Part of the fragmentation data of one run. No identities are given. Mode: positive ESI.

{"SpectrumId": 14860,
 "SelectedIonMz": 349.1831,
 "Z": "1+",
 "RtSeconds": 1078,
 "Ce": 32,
 "MZ": [349.1829, 320.9579, 302.9459, 280.7138, 272.9821, 228.8715, 218.8913, 216.8732, 200.8787, 139.0160],
 "h": [999, 61, 51, 12, 59, 9, 40, 39, 41, 15]}

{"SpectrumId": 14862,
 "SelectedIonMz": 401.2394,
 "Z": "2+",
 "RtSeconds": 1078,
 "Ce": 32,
 "MZ": [502.3243, 465.3163, 464.3134, 385.2520, 384.7503, 338.1667, 312.2977, 311.2961, 259.0041, 189.0047, 184.0735, 124.9994, 86.0964, 81.0695],
 "h": [157, 137, 999, 324, 823, 485, 187, 564, 182, 180, 764, 168, 473, 127]}

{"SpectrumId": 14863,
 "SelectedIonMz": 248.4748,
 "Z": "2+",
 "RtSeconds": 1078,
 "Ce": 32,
 "MZ": [289.9225, 236.4592, 234.0279, 233.1517, 229.4477, 227.9529, 227.4513, 220.4441, 189.0075, 188.0226, 186.0086, 159.0654, 147.9902, 146.9746],
 "h": [214, 319, 386, 195, 242, 352, 999, 360, 195, 554, 184, 575, 284, 224]}

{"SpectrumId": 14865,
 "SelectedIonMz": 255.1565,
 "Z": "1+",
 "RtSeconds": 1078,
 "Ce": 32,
 "MZ": [255.1578, 241.0364, 230.8928, 227.0243, 223.0943, 216.8932, 212.8821, 200.8890, 196.9559, 87.0806, 78.9843, 76.9326, 65.0274],
 "h": [999, 162, 107, 99, 151, 111, 220, 72, 130, 428, 73, 173, 62]}

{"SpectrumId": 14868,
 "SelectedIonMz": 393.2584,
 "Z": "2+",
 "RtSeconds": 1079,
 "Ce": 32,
 "MZ": [384.7524, 384.2552, 383.7543, 318.1744, 273.9975, 264.2684, 262.2519, 259.0016, 256.0032, 251.1229, 185.0774, 184.0735, 125.0002, 86.0965],
 "h": [452, 94, 189, 42, 29, 64, 59, 74, 47, 52, 31, 999, 46, 136]}

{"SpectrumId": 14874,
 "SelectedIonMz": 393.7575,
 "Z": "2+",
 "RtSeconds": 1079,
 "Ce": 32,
 "MZ": [584.4263, 393.7610, 385.2539, 384.7524, 384.2548, 318.1751, 264.2701, 262.2538, 259.0012, 251.1231, 185.0783, 184.0735, 125.0000, 86.0965],
 "h": [29, 108, 155, 421, 81, 39, 54, 53, 94, 45, 38, 999, 57, 132]}

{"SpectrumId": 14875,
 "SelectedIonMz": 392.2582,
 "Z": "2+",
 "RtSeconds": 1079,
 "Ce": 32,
 "MZ": [383.7551, 383.2532, 382.7548, 264.2693, 262.2527, 256.0031, 255.0073, 250.6158, 250.1201, 184.0734, 104.1071, 93.0695, 86.0964, 55.0544],
 "h": [393, 999, 137, 42, 131, 287, 41, 66, 36, 416, 44, 32, 101, 35]}

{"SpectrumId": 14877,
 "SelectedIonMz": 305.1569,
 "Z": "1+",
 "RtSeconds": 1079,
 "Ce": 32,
 "MZ": [305.1575, 290.9624, 242.9055, 234.8991, 221.8850, 220.8837, 219.8740, 218.8679, 216.8897, 203.8798, 202.8732, 201.8656, 67.9350, 51.9403],
 "h": [999, 170, 73, 90, 50, 540, 176, 416, 60, 115, 354, 156, 123, 72]}

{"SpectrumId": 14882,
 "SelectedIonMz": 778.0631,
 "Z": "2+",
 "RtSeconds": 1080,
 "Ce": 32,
 "MZ": [805.5533, 804.5512, 752.5674, 751.5726, 745.4792, 719.4626, 693.5069, 692.5043, 621.4824, 595.4698, 573.4879, 568.5064, 184.0740, 146.9819],
 "h": [70, 185, 62, 180, 78, 741, 53, 164, 111, 999, 202, 164, 69, 979]}

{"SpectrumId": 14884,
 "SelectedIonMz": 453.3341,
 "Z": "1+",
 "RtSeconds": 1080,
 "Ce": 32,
 "MZ": [453.3358, 187.0367, 184.0741],
 "h": [391, 999, 20]}

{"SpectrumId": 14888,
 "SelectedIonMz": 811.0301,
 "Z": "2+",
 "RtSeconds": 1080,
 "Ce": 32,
 "MZ": [753.5767, 752.5800, 751.5726, 694.5152, 693.4983, 692.4994, 570.5143, 569.5094, 568.5080, 503.3382, 502.3308, 185.0764, 184.0737, 146.9814],
 "h": [364, 217, 999, 206, 155, 650, 127, 162, 627, 205, 600, 105, 566, 312]}

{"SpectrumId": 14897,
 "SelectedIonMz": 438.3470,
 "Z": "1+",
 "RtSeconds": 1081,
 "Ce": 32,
 "MZ": [438.3484, 384.9001, 302.8081, 219.8735, 218.8647, 203.8795, 202.8713, 172.0497],
 "h": [999, 6, 10, 10, 7, 10, 9, 66]}

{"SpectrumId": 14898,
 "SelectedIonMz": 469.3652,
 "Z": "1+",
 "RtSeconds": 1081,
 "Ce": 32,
 "MZ": [469.3655, 455.8998, 454.3531, 451.3535, 439.3569, 438.3436, 329.1775, 239.0698, 203.8841, 203.0686, 202.8743, 189.0160],
 "h": [999, 25, 15, 91, 100, 83, 11, 10, 24, 131, 11, 12]}

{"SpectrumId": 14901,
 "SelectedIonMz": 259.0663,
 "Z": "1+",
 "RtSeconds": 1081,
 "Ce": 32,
 "MZ": [245.0506, 231.0368, 227.0486, 219.8767, 218.8686, 215.0403, 213.0268, 201.8642, 201.0258, 197.0288, 185.0303, 183.0155, 167.0199, 67.9353],
 "h": [943, 65, 84, 167, 185, 999, 64, 92, 80, 148, 309, 61, 107, 57]}

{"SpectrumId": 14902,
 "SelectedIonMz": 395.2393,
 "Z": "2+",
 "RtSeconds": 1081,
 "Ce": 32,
 "MZ": [479.3342, 478.3295, 476.3153, 450.2976, 419.2557, 385.7572, 340.1812, 330.1577, 312.1492, 190.0036, 184.0736, 163.0158, 124.9999, 86.0965],
 "h": [216, 999, 134, 283, 103, 209, 150, 102, 621, 152, 632, 222, 192, 610]}

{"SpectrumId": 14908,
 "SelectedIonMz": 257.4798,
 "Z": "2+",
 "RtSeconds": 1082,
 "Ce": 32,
 "MZ": [224.9887, 219.8831, 218.8830, 217.8824, 216.8840, 210.9720, 202.8848, 199.8751, 196.9571, 194.9781, 180.9630, 166.9476, 140.0687, 125.0269],
 "h": [339, 214, 405, 366, 148, 999, 610, 178, 689, 356, 617, 167, 297, 420]}

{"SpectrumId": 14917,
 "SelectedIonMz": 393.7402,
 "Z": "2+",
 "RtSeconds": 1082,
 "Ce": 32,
 "MZ": [479.3317, 478.3305, 450.2969, 385.2535, 384.7541, 384.2542, 327.1607, 309.1509, 308.1518, 307.1367, 184.0737, 163.0154, 125.0005, 86.0965],
 "h": [133, 695, 125, 125, 332, 100, 202, 595, 159, 199, 999, 143, 148, 385]}

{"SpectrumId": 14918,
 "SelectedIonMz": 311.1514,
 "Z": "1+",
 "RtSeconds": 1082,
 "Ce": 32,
 "MZ": [311.1546, 309.1365, 225.0430, 213.0422, 203.0219, 199.0268, 189.0059, 185.0120, 181.0527, 174.9902, 170.9950, 157.0165, 143.0015, 131.0009],
 "h": [179, 188, 334, 159, 567, 406, 999, 675, 195, 579, 455, 191, 279, 424]}

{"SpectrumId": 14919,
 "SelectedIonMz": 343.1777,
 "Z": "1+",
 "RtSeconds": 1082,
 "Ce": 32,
 "MZ": [329.1651, 311.1519, 309.1362, 284.2669, 283.2632, 213.0409, 203.0211, 199.0265, 189.0054, 185.0114, 174.9900, 170.9959, 143.0013, 131.0011],
 "h": [158, 530, 200, 449, 999, 155, 322, 297, 609, 433, 316, 251, 143, 179]}

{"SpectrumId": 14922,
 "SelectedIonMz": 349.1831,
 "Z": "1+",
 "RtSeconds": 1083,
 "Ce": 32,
 "MZ": [349.1831, 320.9587, 303.9718, 302.9454, 272.9806, 218.8916, 216.8735, 200.8791, 139.0152],
 "h": [999, 73, 9, 43, 56, 42, 32, 42, 18]}

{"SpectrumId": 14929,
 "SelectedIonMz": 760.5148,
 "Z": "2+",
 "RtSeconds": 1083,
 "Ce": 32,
 "MZ": [757.8644, 599.8941, 598.8922, 549.4822, 496.2331, 479.3325, 478.3293, 477.3170, 476.3139, 439.9160, 185.0768, 184.0736, 163.0170, 125.0001],
 "h": [157, 221, 559, 182, 128, 95, 550, 135, 788, 241, 117, 999, 122, 163]}

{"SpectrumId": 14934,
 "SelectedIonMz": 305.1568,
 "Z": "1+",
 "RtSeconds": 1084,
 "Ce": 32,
 "MZ": [305.1578, 290.9626, 242.9050, 234.9001, 221.8862, 220.8839, 219.8748, 218.8682, 216.8918, 203.8801, 202.8734, 201.8662, 67.9351, 51.9403],
 "h": [999, 164, 80, 102, 60, 596, 152, 454, 54, 126, 368, 156, 140, 79]}

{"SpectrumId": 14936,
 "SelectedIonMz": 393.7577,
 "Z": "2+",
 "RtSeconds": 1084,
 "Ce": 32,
 "MZ": [479.3338, 478.3279, 476.3134, 385.2533, 384.7530, 327.1619, 309.1523, 308.1512, 307.1346, 259.0027, 184.0738, 163.0152, 124.9997, 86.0965],
 "h": [91, 806, 120, 166, 308, 252, 489, 122, 236, 123, 999, 142, 179, 460]}

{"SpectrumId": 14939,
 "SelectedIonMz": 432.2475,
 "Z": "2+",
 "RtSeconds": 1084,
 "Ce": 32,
 "MZ": [479.3318, 478.3289, 419.2563, 386.1628, 189.0074, 184.0736, 170.9960, 169.9779, 163.0160, 155.9621, 140.9847, 125.0002, 86.0965, 71.0734],
 "h": [214, 999, 129, 75, 51, 526, 46, 49, 194, 84, 58, 167, 460, 48]}

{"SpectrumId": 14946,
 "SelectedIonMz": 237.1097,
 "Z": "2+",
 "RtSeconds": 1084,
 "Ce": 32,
 "MZ": [240.9608, 223.0637, 222.9507, 209.0339, 207.0671, 205.0007, 191.0231, 189.0051, 150.9888, 122.9737, 120.9583, 108.9593, 106.9437, 71.0496],
 "h": [199, 643, 132, 162, 158, 119, 233, 116, 129, 128, 116, 999, 447, 226]}

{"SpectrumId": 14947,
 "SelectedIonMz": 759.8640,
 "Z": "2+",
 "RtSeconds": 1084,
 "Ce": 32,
 "MZ": [920.8245, 757.8685, 600.8910, 599.8895, 598.8911, 596.8951, 584.8997, 453.9238, 439.9147, 435.9190, 405.8751, 185.0764, 184.0736, 125.0007],
 "h": [39, 88, 31, 111, 320, 49, 37, 42, 113, 40, 36, 165, 999, 66]}

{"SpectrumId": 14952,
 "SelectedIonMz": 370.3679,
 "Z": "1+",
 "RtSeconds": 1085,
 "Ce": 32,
 "MZ": [370.3645, 342.8910, 335.3918, 328.9434, 324.9494, 322.9527, 311.2943, 310.9314, 304.9414, 292.9231, 286.9323, 220.8835, 218.8688, 202.8739],
 "h": [535, 59, 73, 112, 84, 507, 999, 259, 422, 84, 65, 175, 171, 335]}

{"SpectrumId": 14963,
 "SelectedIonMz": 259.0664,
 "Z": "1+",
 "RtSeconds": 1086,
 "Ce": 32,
 "MZ": [245.0507, 231.0411, 227.0478, 219.8743, 218.8672, 215.0403, 213.0265, 201.8666, 201.0258, 197.0304, 185.0295, 183.0165, 167.0187, 67.9353],
 "h": [995, 60, 76, 164, 196, 999, 52, 78, 77, 154, 300, 67, 104, 66]}

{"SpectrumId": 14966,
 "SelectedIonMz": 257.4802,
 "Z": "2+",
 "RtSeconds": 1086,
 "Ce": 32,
 "MZ": [227.4555, 224.9882, 219.8813, 218.8837, 217.8824, 210.9725, 203.8823, 202.8859, 196.9571, 194.9779, 180.9621, 166.9463, 140.0686, 125.0269],
 "h": [165, 239, 151, 480, 391, 999, 141, 506, 760, 339, 822, 138, 253, 438]}

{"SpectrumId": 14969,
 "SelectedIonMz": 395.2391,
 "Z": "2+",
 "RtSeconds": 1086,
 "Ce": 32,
 "MZ": [479.3307, 478.3274, 476.3170, 379.2571, 378.7552, 370.2464, 330.1584, 312.1495, 259.0020, 218.8717, 184.0734, 163.0144, 125.0002, 86.0961],
 "h": [189, 851, 132, 200, 305, 127, 136, 410, 155, 142, 999, 122, 187, 445]}

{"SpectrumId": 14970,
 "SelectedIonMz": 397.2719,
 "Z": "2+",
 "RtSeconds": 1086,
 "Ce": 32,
 "MZ": [381.7582, 381.2586, 380.7585, 372.7538, 371.7444, 370.7413, 294.1590, 270.6418, 264.2693, 261.6353, 259.0021, 184.0735, 104.1074, 86.0963],
 "h": [876, 656, 150, 84, 197, 58, 56, 57, 56, 135, 126, 999, 53, 142]}

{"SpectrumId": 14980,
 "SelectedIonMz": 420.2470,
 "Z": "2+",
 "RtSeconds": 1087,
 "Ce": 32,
 "MZ": [526.3267, 479.3333, 478.3293, 362.1654, 361.1661, 223.0249, 211.0261, 189.0039, 184.0735, 181.0246, 163.0157, 155.9618, 125.0000, 86.0964],
 "h": [44, 215, 999, 172, 50, 55, 51, 43, 454, 50, 191, 90, 149, 453]}

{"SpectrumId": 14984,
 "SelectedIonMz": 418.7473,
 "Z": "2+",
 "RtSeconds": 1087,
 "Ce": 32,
 "MZ": [526.3333, 479.3346, 478.3291, 360.1700, 359.1669, 358.1701, 357.1548, 329.1783, 290.6286, 184.0735, 181.0258, 163.0156, 125.0000, 86.0965],
 "h": [77, 190, 999, 111, 780, 249, 69, 55, 54, 92, 54, 214, 158, 419]}

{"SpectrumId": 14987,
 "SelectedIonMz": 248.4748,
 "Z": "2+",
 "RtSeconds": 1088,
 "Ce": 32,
 "MZ": [302.7881, 289.9225, 234.0323, 233.1572, 227.9533, 227.4517, 220.4459, 220.0407, 189.0063, 188.0217, 186.0072, 159.0661, 146.9759, 96.9377],
 "h": [262, 185, 158, 194, 227, 999, 288, 160, 246, 507, 208, 402, 283, 158]}

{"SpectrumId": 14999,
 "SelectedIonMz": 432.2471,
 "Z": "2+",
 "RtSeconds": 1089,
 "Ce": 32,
 "MZ": [528.3467, 478.3296, 302.7903, 240.0978, 184.0736, 163.0170, 154.5226, 125.0007, 121.1013, 104.1072, 95.0865, 91.0546, 86.0964, 65.5870],
 "h": [152, 999, 281, 144, 909, 210, 192, 181, 156, 171, 178, 144, 704, 163]}

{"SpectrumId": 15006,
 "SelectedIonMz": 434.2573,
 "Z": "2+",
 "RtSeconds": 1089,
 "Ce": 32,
 "MZ": [681.5861, 496.3391, 478.3221, 302.3578, 256.0047, 204.1554, 184.0735, 132.2277, 111.5268, 104.1067, 91.7580, 86.0968],
 "h": [154, 240, 235, 143, 189, 148, 999, 134, 136, 399, 140, 409]}

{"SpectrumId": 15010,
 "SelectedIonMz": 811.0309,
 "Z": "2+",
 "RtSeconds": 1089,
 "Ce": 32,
 "MZ": [1095.7290, 839.4946, 599.5046, 527.3329, 526.3297, 497.2327, 496.2336, 479.3326, 478.3291, 363.9842, 184.0734, 181.0258, 163.0156, 125.0000],
 "h": [85, 66, 116, 220, 999, 82, 139, 116, 650, 72, 379, 81, 106, 146]}

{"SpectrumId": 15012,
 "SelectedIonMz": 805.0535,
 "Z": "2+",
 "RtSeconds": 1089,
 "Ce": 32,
 "MZ": [746.4797, 745.4782, 622.4886, 621.4849, 600.5086, 599.5028, 489.2375, 441.2389, 313.2734, 203.1794, 146.9818, 133.1012, 119.0855],
 "h": [130, 606, 206, 999, 20, 83, 39, 14, 78, 13, 560, 14, 20]}

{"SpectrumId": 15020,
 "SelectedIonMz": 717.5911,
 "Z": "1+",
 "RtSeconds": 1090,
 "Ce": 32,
 "MZ": [254.8781, 184.0737, 184.0446, 184.0363, 125.0007, 86.0968],
 "h": [15, 999, 15, 39, 58, 75]}

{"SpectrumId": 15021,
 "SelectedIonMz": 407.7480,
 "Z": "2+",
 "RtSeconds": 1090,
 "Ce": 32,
 "MZ": [502.3268, 479.3315, 478.3297, 419.2542, 338.1663, 337.1658, 336.1714, 335.1627, 185.0114, 184.0736, 170.9964, 163.0155, 125.0002, 86.0965],
 "h": [119, 218, 999, 104, 368, 201, 104, 153, 96, 246, 134, 199, 152, 444]}

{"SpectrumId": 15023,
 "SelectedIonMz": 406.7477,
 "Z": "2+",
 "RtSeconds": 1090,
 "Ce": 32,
 "MZ": [502.3310, 479.3317, 478.3291, 419.2535, 336.1694, 335.1667, 334.1692, 333.1525, 331.1334, 329.1815, 184.0731, 163.0153, 125.0002, 86.0965],
 "h": [147, 183, 979, 101, 160, 999, 257, 188, 56, 97, 103, 190, 132, 394]}

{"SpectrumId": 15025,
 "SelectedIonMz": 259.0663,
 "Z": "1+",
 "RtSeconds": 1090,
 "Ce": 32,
 "MZ": [245.0508, 231.0390, 227.0462, 220.8833, 219.8765, 218.8710, 215.0405, 201.8660, 197.0299, 185.0288, 183.0149, 170.1182, 167.0190, 67.9353],
 "h": [999, 45, 62, 45, 168, 135, 937, 87, 150, 280, 57, 55, 81, 40]}

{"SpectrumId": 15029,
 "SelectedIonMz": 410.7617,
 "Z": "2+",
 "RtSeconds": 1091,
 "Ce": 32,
 "MZ": [502.3416, 480.3386, 479.3283, 478.3257, 419.2518, 343.1983, 342.1661, 332.1757, 192.9989, 184.0742, 178.9811, 163.0151, 125.0001, 86.0965],
 "h": [125, 171, 596, 999, 115, 445, 106, 115, 200, 501, 126, 279, 191, 706]}

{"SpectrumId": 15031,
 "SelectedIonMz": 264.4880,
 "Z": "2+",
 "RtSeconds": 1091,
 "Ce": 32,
 "MZ": [289.9189, 243.9659, 243.4648, 236.9570, 236.4572, 234.9619, 234.4612, 229.4502, 227.9514, 227.4517, 220.9440, 220.4441, 146.9751, 128.9650],
 "h": [172, 84, 165, 160, 451, 129, 441, 99, 350, 999, 82, 198, 212, 82]}

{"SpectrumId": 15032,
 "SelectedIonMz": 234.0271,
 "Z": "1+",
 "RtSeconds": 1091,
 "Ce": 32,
 "MZ": [174.0059, 145.0501, 84.8405, 80.2539, 66.1470],
 "h": [913, 999, 264, 211, 213]}

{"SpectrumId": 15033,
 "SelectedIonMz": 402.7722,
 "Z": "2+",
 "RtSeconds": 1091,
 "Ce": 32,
 "MZ": [327.2169, 193.5179],
 "h": [999, 428]}

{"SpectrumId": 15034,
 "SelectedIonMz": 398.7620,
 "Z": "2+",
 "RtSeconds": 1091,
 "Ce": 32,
 "MZ": [479.3361, 478.3295, 419.2533, 351.2165, 338.2089, 337.2027, 320.1984, 319.1936, 313.2104, 302.7862, 184.0740, 163.0159, 125.0009, 86.0965],
 "h": [112, 657, 70, 68, 71, 297, 112, 999, 53, 57, 39, 107, 65, 210]}

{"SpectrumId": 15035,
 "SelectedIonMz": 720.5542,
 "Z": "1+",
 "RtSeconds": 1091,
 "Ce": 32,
 "MZ": [720.5588, 597.4829, 575.4964, 302.7675, 295.0202, 184.0735, 146.9819, 124.9995, 95.0855, 86.0962, 77.0942, 67.0544, 60.0811, 57.0704],
 "h": [32, 158, 33, 22, 15, 999, 297, 68, 27, 78, 15, 16, 14, 20]}

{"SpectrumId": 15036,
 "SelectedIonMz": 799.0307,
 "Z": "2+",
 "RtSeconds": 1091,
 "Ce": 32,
 "MZ": [739.4527, 575.5022, 527.3354, 526.3299, 503.3313, 502.3296, 497.2305, 496.2360, 479.3300, 478.3294, 363.9872, 184.0735, 163.0155, 125.0001],
 "h": [123, 263, 175, 786, 156, 873, 127, 241, 192, 999, 108, 411, 201, 211]}

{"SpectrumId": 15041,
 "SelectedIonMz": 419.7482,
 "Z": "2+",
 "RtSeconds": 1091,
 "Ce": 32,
 "MZ": [479.3310, 478.3283, 478.1795, 362.1655, 361.1649, 184.0731, 181.0255, 163.0155, 125.0004, 109.1011, 95.0854, 86.0963, 83.0853, 71.0855],
 "h": [186, 999, 77, 98, 62, 443, 69, 566, 378, 81, 73, 442, 80, 105]}

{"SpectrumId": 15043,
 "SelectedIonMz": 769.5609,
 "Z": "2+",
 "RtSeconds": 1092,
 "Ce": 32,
 "MZ": [781.5526, 780.5514, 759.5699, 758.5698, 721.4799, 598.4861, 597.4846, 575.5048, 502.3294, 478.3283, 185.0770, 184.0735, 146.9819, 125.0000],
 "h": [52, 242, 30, 132, 98, 25, 119, 52, 142, 50, 40, 999, 141, 70]}

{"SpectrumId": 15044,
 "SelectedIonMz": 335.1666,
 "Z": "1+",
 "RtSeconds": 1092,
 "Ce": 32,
 "MZ": [335.1670, 333.1511, 331.1369, 329.1175, 321.2262, 303.2162, 283.1149, 281.0990, 255.0692, 237.0608, 189.0053, 128.9641, 72.9371, 55.9347],
 "h": [999, 250, 62, 20, 86, 68, 31, 18, 31, 35, 16, 16, 30, 18]}

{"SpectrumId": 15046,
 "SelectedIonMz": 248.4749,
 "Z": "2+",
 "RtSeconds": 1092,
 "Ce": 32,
 "MZ": [302.7868, 236.9570, 236.4575, 229.4479, 227.9526, 227.4503, 220.4427, 217.0146, 216.1984, 188.0210, 173.6366, 159.0655, 146.9745, 96.9363],
 "h": [189, 216, 349, 253, 258, 999, 432, 218, 184, 217, 157, 415, 340, 164]}

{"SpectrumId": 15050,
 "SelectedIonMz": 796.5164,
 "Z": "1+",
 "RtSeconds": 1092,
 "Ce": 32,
 "MZ": [796.5280, 737.4512, 613.4506, 575.5135, 508.4660, 184.0737, 162.9866, 162.9560, 137.8409, 125.0003, 86.0966, 81.0207, 71.0727],
 "h": [221, 441, 61, 66, 39, 999, 38, 906, 38, 64, 610, 40, 53]}

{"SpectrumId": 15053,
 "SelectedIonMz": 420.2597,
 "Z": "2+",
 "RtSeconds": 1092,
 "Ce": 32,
 "MZ": [479.3342, 478.3277, 420.2552, 362.1674, 295.0288, 185.0119, 184.0732, 163.0156, 155.9617, 125.0001, 95.0856, 86.0965, 81.0702, 71.0858],
 "h": [243, 999, 227, 114, 155, 83, 693, 253, 95, 208, 111, 594, 83, 89]}

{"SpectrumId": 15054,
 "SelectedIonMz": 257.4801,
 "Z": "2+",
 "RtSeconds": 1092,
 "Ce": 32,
 "MZ": [236.4584, 227.4537, 224.9872, 218.8827, 217.8792, 214.9660, 210.9729, 203.8832, 202.8858, 196.9563, 194.9779, 180.9602, 140.0690, 125.0270],
 "h": [158, 182, 289, 245, 271, 131, 999, 128, 379, 676, 419, 567, 349, 289]}

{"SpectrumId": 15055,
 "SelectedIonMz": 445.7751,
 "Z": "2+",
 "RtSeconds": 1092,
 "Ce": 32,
 "MZ": [736.0859, 505.3504, 504.3457, 479.3303, 478.3309, 338.1653, 337.1684, 280.1572, 184.0737, 163.0152, 124.9998, 117.3039, 86.0968],
 "h": [119, 193, 449, 246, 999, 212, 296, 108, 498, 264, 179, 81, 491]}

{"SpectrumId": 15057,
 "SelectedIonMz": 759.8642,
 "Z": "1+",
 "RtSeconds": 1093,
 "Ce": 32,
 "MZ": [185.0768, 184.0736, 125.0000, 87.1000, 86.0965, 60.0811],
 "h": [158, 999, 73, 14, 93, 18]}

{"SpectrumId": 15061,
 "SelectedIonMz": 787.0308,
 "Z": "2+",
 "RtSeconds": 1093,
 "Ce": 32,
 "MZ": [1071.7322, 1070.7318, 575.5044, 503.3335, 502.3296, 497.2350, 496.2338, 479.3332, 478.3294, 443.2552, 363.9861, 184.0736, 163.0157, 125.0001],
 "h": [92, 74, 189, 199, 999, 83, 158, 117, 599, 71, 74, 182, 135, 114]}

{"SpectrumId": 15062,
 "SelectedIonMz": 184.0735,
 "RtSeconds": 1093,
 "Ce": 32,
 "MZ": [184.0735, 170.9364, 170.0571, 169.9830, 169.9520, 128.0181, 125.0002, 104.1074, 98.9842, 86.0965, 83.0599, 71.0729, 60.0809],
 "h": [999, 16, 35, 12, 29, 12, 241, 15, 37, 288, 13, 16, 48]}

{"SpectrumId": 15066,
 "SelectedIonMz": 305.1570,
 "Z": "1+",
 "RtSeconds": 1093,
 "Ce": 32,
 "MZ": [305.1573, 290.9629, 242.9058, 234.9002, 221.8851, 220.8841, 219.8747, 218.8680, 216.8905, 203.8797, 202.8733, 201.8655, 67.9351, 51.9403],
 "h": [999, 216, 90, 134, 88, 717, 195, 514, 78, 145, 429, 190, 176, 96]}

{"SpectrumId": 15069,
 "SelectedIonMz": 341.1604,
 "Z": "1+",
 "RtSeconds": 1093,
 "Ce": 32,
 "MZ": [341.1578, 339.1477, 324.9511, 312.9281, 306.9398, 281.2469, 229.0357, 222.8822, 207.0151, 204.8718, 192.9980, 189.0046, 178.9831, 174.9882],
 "h": [999, 198, 324, 300, 230, 284, 316, 229, 214, 258, 804, 285, 322, 293]}

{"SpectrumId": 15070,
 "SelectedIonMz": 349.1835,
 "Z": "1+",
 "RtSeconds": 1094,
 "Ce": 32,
 "MZ": [349.1834, 320.9603, 302.9482, 302.7927, 272.9822, 218.8901, 216.8738, 200.8803, 139.0151],
 "h": [999, 75, 64, 20, 42, 41, 44, 47, 12]}

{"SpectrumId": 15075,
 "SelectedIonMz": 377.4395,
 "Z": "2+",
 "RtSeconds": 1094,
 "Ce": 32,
 "MZ": [358.9126, 358.4127, 356.4178, 349.9064, 349.4085, 346.9200, 340.4029, 331.4005, 328.8953, 328.4008, 316.9604, 296.9520, 278.9425, 260.9317],
 "h": [206, 247, 286, 634, 999, 183, 417, 167, 170, 232, 234, 310, 350, 211]}

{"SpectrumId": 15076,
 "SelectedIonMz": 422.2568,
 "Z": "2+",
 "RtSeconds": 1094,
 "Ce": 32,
 "MZ": [478.3307, 255.9984, 221.2608, 184.0736, 118.2315, 113.9494, 111.3149, 86.0963, 85.1005, 69.8182],
 "h": [696, 413, 316, 999, 280, 377, 298, 760, 305, 261]}

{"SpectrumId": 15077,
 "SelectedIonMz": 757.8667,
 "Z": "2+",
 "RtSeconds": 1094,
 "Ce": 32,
 "MZ": [184.0734, 125.0000],
 "h": [999, 47]}

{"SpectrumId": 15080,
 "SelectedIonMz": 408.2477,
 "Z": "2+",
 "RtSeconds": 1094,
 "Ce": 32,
 "MZ": [502.3292, 479.3334, 478.3299, 419.2531, 338.1656, 337.1656, 225.0422, 190.0038, 189.0053, 184.0736, 170.9941, 163.0156, 125.0000, 86.0964],
 "h": [118, 204, 999, 101, 483, 115, 68, 91, 99, 370, 78, 202, 129, 457]}

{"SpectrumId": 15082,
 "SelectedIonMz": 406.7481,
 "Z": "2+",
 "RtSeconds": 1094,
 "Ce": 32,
 "MZ": [502.3296, 479.3306, 478.3289, 419.2560, 336.1675, 335.1668, 334.1689, 333.1521, 329.1781, 184.0744, 181.0261, 163.0156, 125.0001, 86.0966],
 "h": [154, 174, 872, 87, 135, 999, 292, 164, 100, 92, 57, 155, 134, 310]}

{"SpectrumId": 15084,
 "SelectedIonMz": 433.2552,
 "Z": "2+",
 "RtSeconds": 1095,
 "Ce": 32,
 "MZ": [552.3386, 505.3502, 504.3452, 479.3364, 478.3296, 419.2577, 362.1691, 189.0047, 184.0735, 163.0160, 155.9613, 125.0002, 86.0965, 71.0734],
 "h": [85, 125, 594, 152, 886, 80, 93, 110, 999, 271, 117, 272, 666, 80]}

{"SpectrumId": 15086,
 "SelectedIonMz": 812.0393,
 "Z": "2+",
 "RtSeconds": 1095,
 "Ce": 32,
 "MZ": [575.5038, 552.3469, 526.3290, 504.3438, 503.3332, 502.3293, 496.2348, 479.3312, 478.3293, 186.0779, 185.0766, 184.0735, 163.0157, 125.0000],
 "h": [41, 115, 82, 66, 42, 207, 54, 37, 205, 229, 325, 999, 53, 114]}

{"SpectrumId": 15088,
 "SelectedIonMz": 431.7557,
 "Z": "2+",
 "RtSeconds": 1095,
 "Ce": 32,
 "MZ": [552.3487, 505.3522, 504.3438, 479.3354, 478.3302, 385.1824, 384.1871, 359.1661, 358.1708, 329.1771, 184.0741, 163.0165, 124.9995, 86.0965],
 "h": [324, 179, 807, 168, 999, 585, 203, 673, 218, 225, 225, 330, 260, 790]}

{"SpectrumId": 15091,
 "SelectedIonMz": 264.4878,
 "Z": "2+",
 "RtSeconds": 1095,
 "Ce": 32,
 "MZ": [289.9190, 243.4643, 241.8608, 236.9568, 236.4568, 234.9590, 234.4593, 229.4483, 227.9517, 227.4517, 220.4438, 146.9746, 128.9641, 96.9375],
 "h": [166, 150, 82, 107, 422, 169, 418, 131, 404, 999, 240, 190, 85, 76]}

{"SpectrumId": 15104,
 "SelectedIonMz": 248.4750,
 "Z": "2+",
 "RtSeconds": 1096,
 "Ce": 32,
 "MZ": [289.9214, 236.4576, 234.4586, 234.0301, 229.4536, 227.9546, 227.4502, 220.4453, 217.0089, 189.0063, 188.0227, 159.0668, 147.9910, 146.9752],
 "h": [183, 507, 189, 309, 209, 308, 999, 362, 182, 178, 451, 472, 221, 326]}

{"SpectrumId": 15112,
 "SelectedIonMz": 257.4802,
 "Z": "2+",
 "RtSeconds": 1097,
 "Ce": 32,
 "MZ": [227.4527, 224.9885, 219.8807, 218.8842, 217.8824, 210.9723, 203.8830, 202.8875, 196.9559, 194.9779, 180.9611, 140.0683, 125.0267, 67.9349],
 "h": [142, 272, 196, 430, 298, 999, 140, 505, 670, 422, 765, 279, 441, 139]}

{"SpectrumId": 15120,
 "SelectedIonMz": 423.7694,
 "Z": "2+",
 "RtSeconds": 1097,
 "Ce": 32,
 "MZ": [505.3460, 504.3467, 462.3273, 391.1861, 369.2087, 344.1990, 343.1949, 184.0741, 163.0174, 125.0003, 105.5017, 86.0965],
 "h": [247, 727, 136, 124, 93, 146, 999, 836, 156, 163, 76, 555]}

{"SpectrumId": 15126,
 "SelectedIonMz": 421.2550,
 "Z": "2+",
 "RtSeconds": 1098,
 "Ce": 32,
 "MZ": [505.3480, 504.3455, 502.3313, 340.1833, 339.1714, 338.1656, 337.1647, 185.0105, 184.0735, 171.9928, 163.0154, 125.0000, 95.0858, 86.0965],
 "h": [254, 999, 276, 147, 100, 460, 200, 122, 502, 114, 223, 189, 97, 560]}

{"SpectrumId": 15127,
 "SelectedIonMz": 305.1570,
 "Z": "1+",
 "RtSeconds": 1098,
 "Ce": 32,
 "MZ": [305.1577, 290.9636, 242.9049, 234.9004, 221.8853, 220.8839, 219.8747, 218.8680, 216.8893, 203.8798, 202.8732, 201.8653, 67.9349, 51.9403],
 "h": [999, 177, 93, 106, 62, 652, 188, 474, 62, 120, 385, 155, 156, 79]}

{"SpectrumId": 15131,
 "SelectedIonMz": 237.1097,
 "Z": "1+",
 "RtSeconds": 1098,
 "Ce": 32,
 "MZ": [223.0630, 222.9499, 209.0330, 207.0658, 205.0002, 191.0191, 177.0040, 150.9883, 126.9684, 108.9593, 106.9438, 93.9348, 73.0461, 71.0492],
 "h": [879, 161, 172, 155, 120, 203, 140, 168, 150, 999, 517, 117, 137, 279]}

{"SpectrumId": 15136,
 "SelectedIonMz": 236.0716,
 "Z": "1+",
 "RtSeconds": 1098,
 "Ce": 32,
 "MZ": [221.9541, 208.0474, 207.9678, 189.9571, 176.0233, 175.9976, 174.0062, 130.9432, 125.9715, 108.9599, 107.9614, 106.9639, 83.9302, 51.9404],
 "h": [122, 139, 197, 133, 290, 197, 827, 214, 379, 201, 999, 160, 217, 150]}

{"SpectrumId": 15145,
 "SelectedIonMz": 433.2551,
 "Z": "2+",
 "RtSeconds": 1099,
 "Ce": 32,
 "MZ": [505.3495, 504.3440, 445.2697, 362.1642, 361.1689, 240.0983, 184.0735, 181.0251, 166.0944, 165.0911, 163.0154, 155.9619, 124.9997, 86.0963],
 "h": [196, 999, 90, 176, 66, 72, 560, 67, 339, 572, 169, 83, 152, 444]}

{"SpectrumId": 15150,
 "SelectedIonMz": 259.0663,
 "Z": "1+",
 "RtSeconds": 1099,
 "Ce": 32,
 "MZ": [245.0508, 231.0352, 227.0509, 220.8837, 219.8741, 218.8682, 215.0403, 201.8669, 201.0251, 197.0296, 185.0300, 183.0160, 167.0188, 67.9353],
 "h": [999, 58, 94, 43, 148, 210, 948, 54, 83, 133, 298, 39, 114, 61]}

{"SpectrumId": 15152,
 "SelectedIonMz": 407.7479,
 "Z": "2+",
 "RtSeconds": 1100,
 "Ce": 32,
 "MZ": [502.3221, 479.3322, 478.3296, 419.2553, 338.1648, 337.1694, 336.1683, 335.1646, 189.0058, 184.0731, 170.9950, 163.0157, 125.0002, 86.0967],
 "h": [98, 175, 999, 119, 272, 201, 98, 126, 79, 273, 85, 162, 124, 413]}

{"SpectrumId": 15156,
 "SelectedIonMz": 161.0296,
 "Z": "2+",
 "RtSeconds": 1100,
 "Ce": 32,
 "MZ": [146.9740, 129.0302, 128.9638, 128.9247, 127.0349, 118.9427, 115.0146, 114.9481, 100.1120, 97.0039, 96.9377, 84.9391, 83.9301, 68.9429],
 "h": [401, 402, 252, 78, 136, 71, 338, 233, 90, 94, 999, 131, 59, 65]}

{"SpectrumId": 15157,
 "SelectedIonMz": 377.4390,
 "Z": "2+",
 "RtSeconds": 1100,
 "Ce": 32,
 "MZ": [358.9103, 358.4127, 356.4124, 349.9064, 349.4076, 348.9132, 340.9041, 340.3998, 321.3739, 316.9587, 296.9540, 278.9429, 260.9322, 202.8721],
 "h": [104, 203, 217, 415, 999, 131, 148, 330, 119, 194, 200, 166, 102, 119]}

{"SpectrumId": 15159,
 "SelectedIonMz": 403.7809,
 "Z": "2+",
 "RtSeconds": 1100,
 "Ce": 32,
 "MZ": [544.8668, 505.3445, 504.3454, 457.0854, 357.3601, 329.2353, 322.2252, 321.2276, 303.2152, 249.6009, 163.0154, 94.9287, 86.0968, 83.9300],
 "h": [129, 176, 784, 154, 111, 182, 169, 999, 647, 126, 125, 126, 305, 128]}

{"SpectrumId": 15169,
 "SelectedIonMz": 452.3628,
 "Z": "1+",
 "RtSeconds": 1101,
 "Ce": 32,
 "MZ": [452.3625, 302.8080, 275.9387, 220.8815, 219.8740, 202.8713, 186.0661, 113.0983, 113.0821],
 "h": [999, 7, 7, 6, 6, 6, 45, 6, 12]}

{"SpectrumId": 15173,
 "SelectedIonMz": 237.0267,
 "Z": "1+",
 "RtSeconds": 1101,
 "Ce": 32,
 "MZ": [223.0640, 222.9514, 209.0344, 207.0672, 191.0191, 161.0098, 150.9891, 148.9734, 122.9738, 108.9594, 106.9437, 94.9425, 73.0463, 71.0491],
 "h": [630, 151, 181, 135, 222, 114, 146, 145, 102, 999, 458, 96, 124, 191]}

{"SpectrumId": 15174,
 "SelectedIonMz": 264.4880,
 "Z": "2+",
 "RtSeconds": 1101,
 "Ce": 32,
 "MZ": [289.9192, 243.4654, 236.9566, 236.4572, 234.9601, 234.4599, 229.4489, 227.9517, 227.4517, 220.9444, 220.4442, 218.4479, 146.9747, 96.9378],
 "h": [136, 194, 142, 384, 156, 466, 135, 324, 999, 74, 185, 75, 187, 84]}

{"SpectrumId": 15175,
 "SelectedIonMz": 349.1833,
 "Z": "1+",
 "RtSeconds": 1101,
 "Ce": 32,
 "MZ": [349.1833, 338.9701, 338.2885, 320.9596, 302.9462, 272.9818, 218.8890, 216.8741, 201.8855, 200.8796, 199.8715, 139.0355, 100.9410],
 "h": [999, 9, 9, 79, 64, 52, 54, 47, 12, 48, 10, 8, 8]}

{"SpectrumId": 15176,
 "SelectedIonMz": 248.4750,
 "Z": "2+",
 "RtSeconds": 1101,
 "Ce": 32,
 "MZ": [289.9174, 236.4563, 234.0315, 233.1550, 229.4491, 227.9518, 227.4509, 220.4432, 220.0386, 189.0068, 188.0218, 159.0650, 147.9912, 146.9739],
 "h": [270, 382, 208, 192, 267, 198, 999, 526, 165, 254, 338, 499, 206, 347]}

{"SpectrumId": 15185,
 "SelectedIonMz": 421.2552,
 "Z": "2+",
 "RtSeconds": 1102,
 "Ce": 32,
 "MZ": [528.3497, 504.3421, 479.3289, 478.3292, 419.2577, 364.1806, 363.1826, 211.0269, 189.0064, 184.0734, 170.9951, 163.0160, 125.0006, 86.0965],
 "h": [113, 164, 197, 999, 119, 199, 86, 80, 81, 579, 93, 189, 189, 481]}

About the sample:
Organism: Homo sapiens
MS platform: Thermo Q Exactive HF-X Orbitrap
Preparation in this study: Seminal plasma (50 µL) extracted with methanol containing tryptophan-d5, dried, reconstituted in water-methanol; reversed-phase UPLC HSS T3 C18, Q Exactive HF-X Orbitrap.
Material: NIST SRM 1950 blood plasma
Run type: standard
Run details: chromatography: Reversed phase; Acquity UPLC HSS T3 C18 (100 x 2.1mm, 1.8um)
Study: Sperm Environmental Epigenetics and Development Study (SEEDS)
